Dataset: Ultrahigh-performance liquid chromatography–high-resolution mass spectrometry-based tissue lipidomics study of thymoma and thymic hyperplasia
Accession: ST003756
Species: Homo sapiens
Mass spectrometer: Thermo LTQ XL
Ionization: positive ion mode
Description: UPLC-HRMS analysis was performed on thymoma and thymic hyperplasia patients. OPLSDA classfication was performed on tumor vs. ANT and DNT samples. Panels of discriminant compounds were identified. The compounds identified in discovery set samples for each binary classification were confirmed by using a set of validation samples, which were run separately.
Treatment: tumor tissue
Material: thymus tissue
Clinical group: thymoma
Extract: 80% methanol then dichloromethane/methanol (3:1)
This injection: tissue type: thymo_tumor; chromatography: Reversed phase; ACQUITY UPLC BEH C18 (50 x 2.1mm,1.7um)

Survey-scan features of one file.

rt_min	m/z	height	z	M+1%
11.37	760.618	1.7e4	-	-
11.37	103.130	1.6e4	-	-
11.37	530.345	1.3e4	1	31
11.38	324.216	1.3e4	1	20
11.42	734.604	5.6e4	-	-
11.42	117.138	5.1e4	-	-
11.42	103.122	2.7e4	-	-
11.42	125.107	1.7e4	-	-
11.42	115.122	1.5e4	-	-
11.43	704.557	7.2e4	1	35
11.43	641.509	3.9e4	1	35
11.43	113.107	1.6e4	-	-
11.45	657.483	1.9e4	1	42
11.47	567.580	2.3e4	1	33
11.47	735.607	2.1e4	-	-
11.48	504.512	4.1e4	1	30
11.48	240.268	1.6e4	-	-
11.50	521.538	1.2e4	1	33
11.52	638.559	2.7e4	-	-
11.53	824.650	5.4e4	-	-
11.55	788.662	3.9e4	-	-
11.55	842.587	1.4e4	-	-
11.55	196.814	1.3e4	-	-
11.57	789.593	3.5e4	-	-
11.57	611.606	1.7e4	-	-
11.58	780.590	5.7e4	1	46
11.58	825.652	2.5e4	-	-
11.61	762.579	8.2e4	-	-
11.61	788.553	4.7e4	-	-
11.61	762.536	3.3e4	1	44
11.61	763.668	1.4e4	-	-
11.61	729.561	1.1e4	-	-
11.63	789.583	3.9e4	-	-
11.63	763.571	2.7e4	1	25
11.63	730.573	1.4e4	1	39
11.63	763.558	1.4e4	-	-
11.64	762.518	2.1e4	1	53
11.64	796.599	1.6e4	-	-
11.64	762.495	1.1e4	-	-
11.66	784.583	3.2e4	1	49
11.66	762.649	3.1e4	1	50
11.66	728.557	3.1e4	-	-
11.68	788.584	8.4e4	-	-
11.68	762.689	1.7e4	1	44
11.68	762.510	1.6e4	1	67
11.68	762.699	1.4e4	1	52
11.69	762.666	2.8e4	1	37
11.69	762.680	1.9e4	1	51
11.69	762.502	1.7e4	1	51
11.69	762.708	1.2e4	1	48
11.71	273.493	1.7e4	-	-
11.72	763.630	3.5e4	-	-
11.72	826.628	3.1e4	1	43
11.72	196.815	2.3e4	-	-
11.72	190.653	1.7e4	-	-
11.72	826.568	1.6e4	-	-
11.72	764.586	1.2e4	-	-
11.74	788.570	6.7e4	1	53
11.74	766.611	1.7e4	-	-
11.74	904.581	1.7e4	-	-
11.74	788.419	1.3e4	2	79
11.75	788.445	2.1e4	-	-
11.75	814.666	2.0e4	-	-
11.75	198.705	1.3e4	-	-
11.77	762.629	6.7e4	1	42
11.77	789.644	6.7e4	1	30
11.77	762.570	5.8e4	1	50
11.78	196.820	1.9e4	-	-
11.78	822.596	1.6e4	-	-
11.80	788.409	1.4e4	3	156
11.80	789.454	1.2e4	-	-
11.81	761.645	1.2e5	-	-
11.81	811.599	3.6e4	-	-
11.81	789.546	3.0e4	-	-
11.81	762.558	2.2e4	-	-
11.81	763.644	1.5e4	-	-
11.81	788.431	1.4e4	3	135
11.83	788.560	6.6e4	-	-
11.83	788.715	4.3e4	1	47
11.83	788.526	4.0e4	1	45
11.83	788.517	4.0e4	1	51
11.83	788.765	2.1e4	1	46
11.83	814.595	1.5e4	1	62
11.84	788.658	9.9e4	1	60
11.84	792.624	3.5e4	-	-
11.84	196.817	2.5e4	-	-
11.84	788.756	2.2e4	1	48
11.84	198.700	1.3e4	-	-
11.86	788.681	6.4e4	-	-
11.86	788.707	3.6e4	1	57
11.86	822.632	2.9e4	1	57
11.86	788.823	1.5e4	1	52
11.86	788.873	1.3e4	-	-
11.86	788.351	1.2e4	2	95
11.86	799.606	1.2e4	2	101
11.87	790.563	2.9e4	-	-
11.87	788.471	2.4e4	-	-
11.87	788.496	2.4e4	-	-
11.87	791.643	2.1e4	-	-
11.87	788.295	1.3e4	2	113
